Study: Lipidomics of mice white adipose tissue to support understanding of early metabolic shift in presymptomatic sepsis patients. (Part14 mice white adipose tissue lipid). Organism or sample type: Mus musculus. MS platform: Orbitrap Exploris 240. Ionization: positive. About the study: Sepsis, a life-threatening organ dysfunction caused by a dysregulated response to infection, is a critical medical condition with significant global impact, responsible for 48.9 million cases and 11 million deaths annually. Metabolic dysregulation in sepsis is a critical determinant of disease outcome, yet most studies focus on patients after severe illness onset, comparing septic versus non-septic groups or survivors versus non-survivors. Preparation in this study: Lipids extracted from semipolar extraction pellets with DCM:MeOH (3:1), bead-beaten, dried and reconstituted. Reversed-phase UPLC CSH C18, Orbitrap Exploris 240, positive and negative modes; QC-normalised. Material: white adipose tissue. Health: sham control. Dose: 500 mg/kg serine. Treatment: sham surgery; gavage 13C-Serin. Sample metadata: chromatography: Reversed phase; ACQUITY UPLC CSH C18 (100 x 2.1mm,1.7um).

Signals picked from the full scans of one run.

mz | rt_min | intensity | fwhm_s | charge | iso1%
1000.267 | 7.28 | 1.2e6 | 9 | 1 | 98
879.286 | 7.28 | 6.6e5 | 9 | - | -
1074.288 | 7.28 | 4.8e5 | 9 | 1 | 102
764.523 | 7.29 | 3.2e6 | 8 | 1 | 52
630.510 | 7.29 | 4.6e5 | 7 | 1 | 46
804.551 | 7.30 | 6.6e5 | 8 | 1 | 61
862.288 | 7.32 | 1.8e6 | 7 | 1 | 86
748.528 | 7.38 | 4.4e5 | 8 | 1 | 52
554.478 | 7.43 | 5.8e5 | 7 | 1 | 39
761.132 | 7.48 | 6.1e5 | 6 | 1 | 76
705.591 | 7.49 | 2.6e6 | 8 | 1 | 41
355.070 | 7.49 | 6.2e5 | 8 | 1 | 29
875.158 | 7.50 | 5.3e6 | 8 | 1 | 56
819.265 | 7.50 | 4.6e6 | 7 | - | -
788.233 | 7.50 | 3.1e6 | 6 | 1 | 64
879.242 | 7.50 | 2.4e6 | 7 | - | -
821.259 | 7.50 | 8.9e5 | 6 | - | -
761.111 | 7.50 | 8.9e5 | 6 | - | -
762.109 | 7.50 | 7.0e5 | 6 | - | -
973.166 | 7.50 | 4.5e5 | 7 | - | -
974.164 | 7.50 | 4.5e5 | 9 | 1 | 51
864.230 | 7.51 | 2.1e6 | 9 | 1 | 69
536.504 | 7.51 | 1.5e6 | 7 | 1 | 45
834.219 | 7.51 | 7.8e5 | 7 | - | -
609.593 | 7.51 | 4.7e5 | 8 | - | -
727.143 | 7.51 | 4.4e5 | 4 | 1 | 53
815.214 | 7.51 | 3.9e5 | 9 | - | -
865.652 | 7.51 | 3.7e5 | 9 | 1 | 50
790.538 | 7.52 | 4.1e6 | 9 | 1 | 51
878.241 | 7.52 | 2.3e6 | 6 | - | -
912.198 | 7.52 | 1.6e6 | 9 | 1 | 74
518.493 | 7.52 | 1.0e6 | 6 | 1 | 36
835.217 | 7.52 | 7.4e5 | 8 | - | -
803.162 | 7.52 | 6.6e5 | 8 | 1 | 59
841.153 | 7.52 | 5.4e5 | 6 | 1 | 82
972.167 | 7.52 | 4.3e5 | 7 | - | -
823.172 | 7.52 | 4.2e5 | 6 | - | -
686.219 | 7.53 | 5.7e6 | 10 | 1 | 65
892.256 | 7.53 | 1.0e6 | 6 | - | -
1063.225 | 7.53 | 5.6e5 | 9 | - | -
558.486 | 7.53 | 3.8e5 | 8 | - | -
812.545 | 7.55 | 1.8e6 | 9 | 1 | 52
893.256 | 7.55 | 1.3e6 | 7 | - | -
802.161 | 7.55 | 7.6e5 | 12 | - | -
862.180 | 7.55 | 6.6e5 | 7 | 1 | 39
857.127 | 7.55 | 6.0e5 | 7 | 1 | 77
1061.236 | 7.55 | 5.5e5 | 9 | - | -
630.194 | 7.55 | 4.1e5 | 45 | - | -
848.540 | 7.58 | 4.8e5 | 7 | - | -
1060.236 | 7.59 | 5.5e5 | 9 | - | -
831.658 | 7.59 | 5.0e5 | 5 | 1 | 59
780.551 | 7.60 | 4.9e6 | 8 | 1 | 49
796.525 | 7.60 | 1.0e6 | 7 | 1 | 66
203.086 | 7.60 | 8.0e5 | 14 | - | -
987.219 | 7.60 | 7.8e5 | 9 | - | -
398.762 | 7.60 | 6.8e5 | 7 | - | -
1062.227 | 7.60 | 6.2e5 | 15 | - | -
702.993 | 7.60 | 4.1e5 | 7 | - | -
801.159 | 7.61 | 1.3e6 | 14 | - | -
842.522 | 7.61 | 9.3e5 | 9 | 1 | 44
910.510 | 7.61 | 4.8e5 | 10 | 1 | 50
777.540 | 7.61 | 4.7e5 | 3 | 2 | 68
686.182 | 7.62 | 1.2e6 | 8 | 1 | 65
988.216 | 7.62 | 7.8e5 | 9 | 1 | 54
986.219 | 7.62 | 7.6e5 | 12 | - | -
790.577 | 7.62 | 5.3e5 | 8 | 1 | 58
917.544 | 7.62 | 4.1e5 | 9 | - | -
651.146 | 7.62 | 3.8e5 | 8 | - | -
862.287 | 7.63 | 1.4e6 | 9 | 1 | 75
758.222 | 7.63 | 1.2e6 | 8 | 1 | 65
835.607 | 7.63 | 4.0e5 | 9 | - | -
711.204 | 7.64 | 1.1e6 | 7 | 1 | 67
725.165 | 7.64 | 1.0e6 | 8 | 1 | 56
838.559 | 7.64 | 4.6e5 | 9 | 1 | 52
300.145 | 7.64 | 4.5e5 | 100 | - | -
832.295 | 7.65 | 1.8e6 | 9 | 1 | 76
203.081 | 7.65 | 4.3e5 | 15 | - | -
579.105 | 7.67 | 5.3e5 | 9 | 1 | 56
802.247 | 7.68 | 2.4e6 | 7 | 1 | 82
790.248 | 7.68 | 2.3e6 | 6 | 1 | 72
984.236 | 7.68 | 3.6e5 | 19 | - | -
667.177 | 7.69 | 8.5e5 | 7 | 1 | 65
853.247 | 7.74 | 1.6e6 | 3 | - | -
1000.268 | 7.76 | 7.0e5 | 10 | - | -
1074.286 | 7.76 | 5.4e5 | 8 | - | -
1076.286 | 7.76 | 4.7e5 | 8 | 1 | 67
906.313 | 7.78 | 8.2e5 | 9 | 1 | 86
879.285 | 7.78 | 5.0e5 | 7 | - | -
955.756 | 7.79 | 4.6e5 | 7 | 1 | 58
688.217 | 7.80 | 1.2e6 | 11 | 1 | 49
714.251 | 7.80 | 5.4e5 | 8 | 1 | 63
728.266 | 7.81 | 5.3e6 | 8 | 1 | 70
742.283 | 7.81 | 1.5e6 | 7 | 1 | 69
445.120 | 7.81 | 1.3e6 | 8 | - | -
721.163 | 7.81 | 8.8e5 | 8 | 1 | 69
445.367 | 7.81 | 5.5e5 | 12 | 1 | 43
727.246 | 7.81 | 4.6e5 | 8 | - | -
788.543 | 7.82 | 1.4e6 | 10 | 1 | 45
912.197 | 7.83 | 2.2e6 | 8 | - | -
913.198 | 7.83 | 2.2e6 | 7 | 1 | 72
